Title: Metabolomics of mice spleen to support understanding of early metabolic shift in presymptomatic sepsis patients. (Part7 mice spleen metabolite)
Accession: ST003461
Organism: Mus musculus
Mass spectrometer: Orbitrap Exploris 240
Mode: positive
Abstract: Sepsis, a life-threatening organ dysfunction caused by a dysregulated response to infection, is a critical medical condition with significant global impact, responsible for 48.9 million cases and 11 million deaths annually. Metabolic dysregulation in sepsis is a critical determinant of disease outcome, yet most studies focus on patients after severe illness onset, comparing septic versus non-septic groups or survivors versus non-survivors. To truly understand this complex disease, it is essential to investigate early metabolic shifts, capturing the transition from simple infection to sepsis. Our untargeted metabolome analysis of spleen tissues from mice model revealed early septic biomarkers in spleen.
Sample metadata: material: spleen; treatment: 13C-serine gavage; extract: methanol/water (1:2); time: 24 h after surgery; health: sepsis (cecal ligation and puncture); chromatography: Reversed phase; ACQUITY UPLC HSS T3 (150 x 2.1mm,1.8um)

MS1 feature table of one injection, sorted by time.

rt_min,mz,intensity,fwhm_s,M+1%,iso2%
5.73,778.853,7.6e5,3,-,-
5.73,778.049,5.9e5,3,52,-
5.73,228.134,5.6e5,3,-,-
5.73,972.811,5.1e5,3,-,-
5.73,899.012,5.1e5,3,94,-
5.73,972.559,4.5e5,3,112,-
5.73,450.010,4.4e5,3,-,-
5.73,212.092,3.9e5,3,-,-
5.73,346.197,3.7e5,3,-,-
5.73,428.256,3.6e5,3,-,-
5.73,617.650,3.6e5,3,77,-
5.73,648.877,3.5e5,3,-,-
5.75,286.176,2.5e6,3,-,-
5.75,384.772,1.2e6,3,34,-
5.75,630.350,9.0e5,3,82,-
5.75,606.811,3.2e5,3,-,-
5.75,602.004,3.0e5,3,-,-
5.75,474.604,2.9e5,3,-,-
5.76,800.060,3.2e6,3,-,-
5.76,883.527,3.2e6,3,104,-
5.76,442.267,3.1e6,3,59,-
5.76,607.327,2.9e6,3,92,-
5.76,442.518,2.8e6,3,31,-
5.76,596.681,2.1e6,3,95,-
5.76,800.260,2.0e6,3,-,-
5.76,799.459,1.4e6,3,-,-
5.76,582.300,1.4e6,3,28,-
5.76,606.991,1.1e6,3,-,-
5.76,788.450,1.0e6,3,-,-
5.76,788.650,7.3e5,3,-,-
5.76,666.718,6.7e5,3,-,-
5.76,666.550,6.6e5,3,86,-
5.76,804.255,5.8e5,3,-,-
5.76,614.653,5.8e5,3,75,-
5.76,494.264,5.0e5,3,55,-
5.76,485.235,4.8e5,3,-,-
5.76,810.443,4.5e5,3,-,-
5.76,804.455,4.1e5,3,-,-
5.76,456.293,3.7e5,3,-,-
5.76,456.762,3.5e5,4,-,-
5.76,65.596,3.5e5,3,-,-
5.76,810.843,3.4e5,3,-,-
5.76,667.052,3.2e5,3,-,-
5.76,666.383,3.1e5,3,-,-
5.76,416.287,3.1e5,4,-,-
5.76,372.170,3.1e5,3,-,-
5.76,810.643,3.0e5,3,-,-
5.76,910.487,3.0e5,3,84,-
5.77,281.149,2.8e6,3,18,-
5.77,360.870,1.7e6,3,64,-
5.77,800.461,1.5e6,3,-,-
5.77,162.076,9.7e5,3,-,-
5.77,804.054,8.4e5,3,-,-
5.77,788.249,8.0e5,3,-,-
5.77,275.124,7.2e5,3,-,-
5.77,466.751,5.3e5,3,49,-
5.77,803.853,5.0e5,4,-,-
5.77,495.267,4.9e5,3,-,-
5.77,551.792,4.8e5,3,-,-
5.77,469.793,4.3e5,3,-,-
5.77,788.850,4.2e5,3,-,-
5.77,359.229,4.2e5,3,-,-
5.77,311.124,3.7e5,3,-,-
5.77,301.116,3.6e5,9,-,-
5.77,304.187,3.2e5,3,-,-
5.77,788.047,3.0e5,4,-,-
5.78,412.219,1.6e6,3,-,-
5.78,283.126,8.4e5,3,-,-
5.78,567.293,8.3e5,3,65,-
5.78,360.213,7.7e5,3,-,-
5.78,292.130,5.8e5,3,-,-
5.78,365.182,4.0e5,3,-,-
5.79,282.142,1.9e6,4,-,-
5.79,242.100,1.5e6,3,-,-
5.79,393.225,5.5e5,3,-,-
5.79,482.764,5.4e5,3,45,-
5.79,487.275,5.2e5,3,25,-
5.79,373.208,5.1e5,3,-,-
5.79,290.171,4.5e5,3,-,-
5.80,259.105,1.9e6,3,13,-
5.80,473.240,1.3e6,3,-,-
5.80,404.229,1.0e6,2,-,-
5.80,333.156,7.9e5,3,-,-
5.80,643.341,5.2e5,3,-,-
5.80,352.187,3.7e5,3,-,-
5.80,269.160,3.7e5,5,-,-
5.80,530.293,3.2e5,3,-,-
5.81,373.256,9.1e5,3,-,-
5.81,460.751,7.6e5,3,57,-
5.81,464.275,7.4e5,2,-,-
5.81,927.043,6.6e5,3,91,-
5.81,464.025,6.3e5,3,-,-
5.81,104.053,5.9e5,3,-,-
5.81,593.330,5.6e5,5,-,-
5.81,379.197,5.5e5,3,-,-
5.81,331.198,5.2e5,3,-,-
5.81,388.219,5.1e5,3,-,-
5.81,297.168,4.0e5,3,36,-
5.81,420.235,3.5e5,4,47,-
5.82,206.139,1.8e6,3,-,-
5.82,136.076,1.5e6,3,-,-
5.82,400.198,1.2e6,5,29,-
5.82,137.060,7.6e5,3,-,-
5.82,288.192,7.0e5,5,-,-
5.82,636.337,6.3e5,3,90,-
5.82,696.715,5.6e5,3,84,-
5.82,414.253,4.3e5,3,56,-
5.82,625.692,4.0e5,3,114,-
5.82,415.224,3.5e5,3,-,-
5.83,782.453,3.0e6,3,-,-
5.83,782.252,2.5e6,3,-,-
5.83,782.653,2.1e6,3,-,-
5.83,404.193,1.9e6,3,18,-
5.83,143.118,1.5e6,3,-,-
5.83,297.144,1.5e6,3,-,-
5.83,782.854,1.4e6,3,-,-
5.83,782.052,1.2e6,3,64,-
5.83,211.105,8.2e5,3,-,-
5.83,460.277,5.6e5,3,-,-
5.83,460.027,5.6e5,3,-,-
5.83,652.854,4.8e5,3,41,-
5.83,631.341,4.6e5,3,-,-
5.83,652.604,4.6e5,3,84,-
5.83,171.113,4.1e5,3,-,-
5.83,620.362,3.9e5,3,85,-
5.83,384.716,3.2e5,3,-,-
5.83,705.394,3.2e5,3,155,-
5.83,666.115,3.0e5,3,-,-
5.83,652.212,2.9e5,3,-,-
5.84,247.129,1.7e6,3,-,-
5.84,861.431,1.0e6,3,45,-
5.84,308.158,9.2e5,4,-,-
5.84,468.275,7.5e5,4,58,-
5.84,919.045,7.2e5,3,100,-
5.84,466.235,5.8e5,3,-,-
5.84,345.213,5.1e5,3,-,-
5.84,398.228,4.1e5,3,-,-
5.84,173.092,3.7e5,5,-,-
5.84,413.237,2.9e5,3,-,-
5.86,661.321,2.0e6,2,-,-
5.86,595.344,1.7e6,3,68,-
5.86,425.239,1.7e6,3,-,-
5.86,204.136,8.8e5,3,-,-
5.86,241.095,8.7e5,3,-,-
5.86,245.089,8.4e5,3,-,-
5.86,802.661,8.0e5,3,-,-
5.86,802.863,7.6e5,3,-,-
5.86,802.462,7.0e5,3,-,-
5.86,300.155,5.2e5,3,-,-
5.86,104.071,4.9e5,3,-,-
5.86,397.231,4.4e5,3,-,-
5.86,886.844,4.3e5,3,196,-
5.86,803.063,4.2e5,4,-,-
5.86,510.289,4.1e5,3,-,-
5.86,616.341,3.5e5,4,-,-
5.86,803.263,3.3e5,3,-,-
5.86,853.160,3.3e5,2,139,-
5.86,526.964,3.2e5,3,70,-
5.87,642.043,2.9e6,3,106,-
5.87,185.128,2.5e6,3,10,-
5.87,274.176,1.3e6,3,-,-
5.87,303.064,1.1e6,3,-,-
5.87,401.287,7.1e5,3,-,-
5.87,459.189,6.7e5,3,-,-
5.87,373.244,5.1e5,3,-,-
5.87,320.164,4.8e5,3,-,-
5.87,583.685,4.5e5,3,117,-
5.88,290.171,1.0e6,3,-,-
5.88,435.281,1.0e6,3,17,-
5.88,585.851,7.0e5,2,69,-
5.88,531.775,6.3e5,3,53,-
5.88,457.263,4.9e5,3,-,-
5.88,502.299,4.8e5,3,-,-
5.88,235.111,3.9e5,3,-,-
5.88,504.647,3.4e5,3,-,-
5.88,389.240,3.4e5,2,-,-
5.88,300.217,3.3e5,3,-,-
5.89,255.131,1.8e6,3,-,-
5.89,306.145,1.7e6,3,-,-
5.89,304.187,1.3e6,5,11,-
5.89,384.772,1.3e6,3,58,-
5.89,451.732,9.1e5,3,40,-
5.89,215.139,5.9e5,4,-,-
5.89,326.169,5.0e5,5,-,-
5.89,312.153,4.4e5,3,-,-
5.89,256.850,3.6e5,3,-,-
5.89,502.257,3.5e5,3,-,-
5.89,415.255,3.3e5,3,-,-
5.89,556.345,3.1e5,3,-,-
5.90,424.698,2.6e6,3,44,-
5.90,381.211,1.2e6,3,-,-
5.90,333.192,8.1e5,3,30,-
5.90,544.322,7.8e5,3,55,-
5.90,365.542,6.0e5,3,76,-
5.90,438.254,3.3e5,3,50,-
5.90,604.350,3.3e5,3,-,-
5.90,669.363,3.1e5,3,-,-
5.90,629.023,3.0e5,3,66,-
5.91,281.099,2.2e6,3,12,-
5.91,792.048,1.6e6,3,11,-
5.91,792.249,1.5e6,4,-,-
5.91,792.449,1.3e6,4,-,-
5.91,660.376,1.2e6,3,-,-
5.91,660.208,1.1e6,3,104,-
5.91,320.124,9.8e5,3,-,-
5.91,594.026,9.6e5,3,106,-
5.91,730.386,8.7e5,3,134,-
5.91,792.650,8.6e5,3,-,-
5.91,318.202,7.6e5,3,-,-
5.91,253.128,7.0e5,3,-,-
5.91,660.710,6.7e5,3,-,-
5.91,660.043,4.7e5,3,41,-
5.91,393.212,4.4e5,3,-,-
5.91,528.788,3.9e5,3,54,-
5.91,734.743,3.7e5,3,141,-
5.91,269.160,2.9e5,3,-,-
5.92,373.281,2.5e6,3,19,-
5.92,791.847,6.7e5,3,70,-
5.92,330.179,5.1e5,3,-,-
5.92,666.058,4.3e5,3,79,-
5.92,416.287,4.1e5,7,-,-
5.92,794.851,3.5e5,3,-,-
5.92,436.237,3.4e5,4,45,-
5.93,466.273,1.7e6,3,53,-
5.93,276.180,9.4e5,3,-,-
5.93,345.144,8.4e5,3,-,-
5.93,376.724,5.2e5,4,35,-
5.93,481.743,4.4e5,3,-,-
5.93,795.051,4.1e5,3,-,-
5.93,85.065,3.7e5,3,-,-
5.93,795.253,3.0e5,3,-,-
5.94,304.150,2.9e6,3,13,-
5.94,261.090,1.9e6,3,-,-
5.94,313.122,1.9e6,4,13,-
5.94,476.248,1.1e6,3,52,-
5.94,246.091,3.8e5,3,-,-
5.94,316.073,3.7e5,3,-,-
5.94,376.187,3.5e5,3,-,-
5.94,185.165,3.2e5,3,-,-
5.94,810.463,2.9e5,4,111,-
5.95,253.152,2.3e6,3,-,-
5.95,199.144,1.4e6,3,-,-
5.95,518.355,1.3e6,3,-,-
5.95,310.174,1.2e6,3,-,-
5.95,365.182,7.9e5,4,45,-
5.95,328.187,5.5e5,3,-,-
5.95,588.356,5.0e5,3,99,-
5.95,393.266,4.0e5,3,49,-
5.95,623.034,3.3e5,6,114,-
5.97,462.288,1.7e6,3,44,-
5.97,361.198,1.7e6,3,-,-
5.97,442.748,1.2e6,4,51,-
5.97,666.361,8.5e5,4,64,-
5.97,580.691,7.8e5,3,113,-
5.97,837.447,6.7e5,3,-,-
5.97,357.213,6.1e5,3,-,-
5.97,540.179,6.0e5,3,-,-
5.98,334.161,1.5e6,3,-,-
5.98,283.126,1.2e6,3,-,-
5.98,325.139,1.1e6,3,-,-
5.98,463.531,7.6e5,3,-,-
5.98,463.781,7.3e5,3,59,-
5.98,433.302,7.1e5,3,-,-
5.98,683.706,5.2e5,2,-,-
5.98,692.707,4.8e5,3,81,-
5.98,330.202,4.6e5,4,-,-
5.98,197.129,4.6e5,3,-,-
5.98,465.780,3.7e5,5,-,-
5.98,602.352,2.9e5,3,-,-
5.99,401.287,3.3e6,3,21,-
5.99,678.382,2.4e6,3,115,-
5.99,689.027,2.4e6,3,101,-
5.99,74.599,2.2e6,3,-,-
5.99,74.562,1.9e6,3,-,-
5.99,333.143,1.3e6,3,-,-
5.99,670.320,1.1e6,3,60,-
5.99,332.218,9.3e5,3,-,-
5.99,483.257,7.2e5,3,-,-
5.99,688.693,7.1e5,3,-,-
5.99,654.852,6.5e5,3,-,-
5.99,443.790,6.2e5,3,73,-
5.99,658.341,6.0e5,2,-,-
5.99,71.541,5.7e5,3,-,-
5.99,74.674,5.5e5,3,-,-
5.99,405.680,5.1e5,3,-,-
5.99,665.280,4.9e5,3,-,-
5.99,447.215,4.9e5,3,53,-
5.99,436.569,4.8e5,3,57,-
5.99,696.355,4.6e5,3,88,-
5.99,441.199,4.6e5,3,-,-
5.99,292.656,3.5e5,3,-,-
5.99,74.598,2.9e5,3,-,-
6.00,225.121,2.3e6,3,10,-
6.00,435.282,2.0e6,3,-,-
6.00,255.132,1.4e6,3,-,-
6.00,507.269,1.1e6,3,59,-
6.00,362.164,1.1e6,3,37,-
6.00,215.139,1.0e6,3,-,-
6.00,120.066,7.8e5,3,-,-
6.00,256.176,6.4e5,3,-,-
6.00,415.219,5.9e5,3,-,-
6.00,133.086,4.2e5,3,-,-
6.00,204.136,3.1e5,3,-,-
6.01,646.716,1.2e6,3,85,-
6.01,685.616,8.5e5,3,-,-
6.01,251.106,7.8e5,3,-,-
6.01,274.212,6.8e5,3,-,-
6.01,269.096,6.5e5,3,-,-
6.01,359.229,5.6e5,3,-,-
6.01,570.348,3.9e5,5,-,-
6.01,685.365,3.8e5,3,108,-
6.02,708.404,2.0e6,3,40,-
6.02,521.552,1.8e6,3,32,-
6.02,576.009,1.8e6,3,96,-
6.02,219.134,1.6e6,3,-,-
6.02,269.111,1.2e6,3,-,-
6.02,304.187,9.6e5,3,-,-
6.02,201.123,9.5e5,3,-,-
6.02,334.140,9.0e5,3,-,-
6.02,877.442,6.8e5,3,-,-
6.02,630.842,6.2e5,3,-,-
6.02,398.719,5.8e5,6,41,-
6.02,450.215,4.7e5,3,-,-
6.02,595.016,4.5e5,4,145,-
6.02,616.667,4.3e5,3,-,-
6.02,371.265,4.3e5,3,-,-
6.02,864.012,4.2e5,2,-,-
6.02,653.796,3.9e5,3,-,-
6.02,713.041,3.8e5,3,-,-
6.02,376.251,3.2e5,3,-,-
6.02,617.335,3.2e5,4,-,-
6.02,579.286,3.1e5,3,-,-
6.03,302.207,2.0e6,3,15,-
6.03,345.213,1.9e6,3,-,-
6.03,521.302,1.6e6,3,75,-
6.03,221.095,1.2e6,3,-,-
6.03,293.117,1.1e6,3,-,-
6.03,581.869,8.1e5,3,57,-
6.03,744.087,6.3e5,5,121,-
6.03,702.394,5.8e5,3,98,-
6.03,373.245,5.7e5,3,-,-
6.03,324.189,4.6e5,3,-,-
6.04,296.158,1.5e6,3,-,-
6.04,310.140,1.4e6,3,-,-
6.04,104.053,1.3e6,3,-,-
6.04,677.328,7.7e5,3,-,-
6.04,428.785,7.7e5,3,-,-
6.04,368.229,7.1e5,3,-,-
6.04,391.730,5.6e5,3,-,-
6.04,452.285,5.4e5,3,-,-
6.04,502.323,5.3e5,2,-,-
6.04,488.319,4.1e5,3,-,-
6.04,251.137,3.8e5,11,-,-
6.04,437.276,3.1e5,3,-,-
6.05,257.093,2.9e6,3,10,-
6.05,596.775,2.7e6,3,56,-
6.05,292.133,2.4e6,3,-,-
6.05,410.227,2.1e6,3,51,-
6.05,681.404,1.9e6,3,36,-
6.05,641.362,1.9e6,3,39,-
6.05,499.785,1.8e6,3,64,-
6.05,218.085,1.6e6,3,-,-
6.05,654.357,1.4e6,3,31,-
6.05,116.071,1.0e6,15,-,-
6.05,321.184,9.4e5,3,-,-
6.05,189.106,9.4e5,3,-,-
6.05,541.298,8.9e5,3,-,-
6.05,456.766,8.0e5,3,46,-
6.05,436.219,5.2e5,3,-,-
6.05,663.343,5.0e5,2,-,-
6.05,172.079,4.5e5,3,-,-
6.05,217.100,3.8e5,3,-,-
6.05,607.346,3.7e5,4,-,-
6.06,516.777,3.0e6,3,57,-
6.06,275.100,2.3e6,3,-,-
6.06,633.359,2.3e6,3,102,-
6.06,350.171,1.7e6,5,17,-
6.06,260.161,1.1e6,3,-,-
6.06,166.086,1.1e6,3,-,-
6.06,292.171,7.7e5,3,-,-
6.06,376.724,6.6e5,3,37,-
6.06,583.335,6.4e5,3,30,-
6.06,652.700,5.7e5,3,-,-
6.06,472.272,4.7e5,5,-,-
6.06,256.128,4.5e5,3,-,-
6.06,207.113,4.3e5,3,-,-
6.06,453.258,4.1e5,3,-,-
6.06,346.197,4.1e5,3,-,-
6.06,490.743,4.0e5,3,-,-
6.06,242.150,3.9e5,3,-,-
6.06,686.360,3.8e5,3,90,-
6.06,416.231,3.5e5,3,-,-
6.06,402.235,3.5e5,4,-,-
6.06,949.534,3.1e5,3,-,-
6.06,529.290,3.1e5,4,-,-
6.06,372.153,3.0e5,3,-,-
6.08,700.403,3.1e6,5,64,-
6.08,543.386,1.9e6,3,-,-
6.08,675.726,1.6e6,3,114,-
6.08,638.030,1.4e6,3,114,-
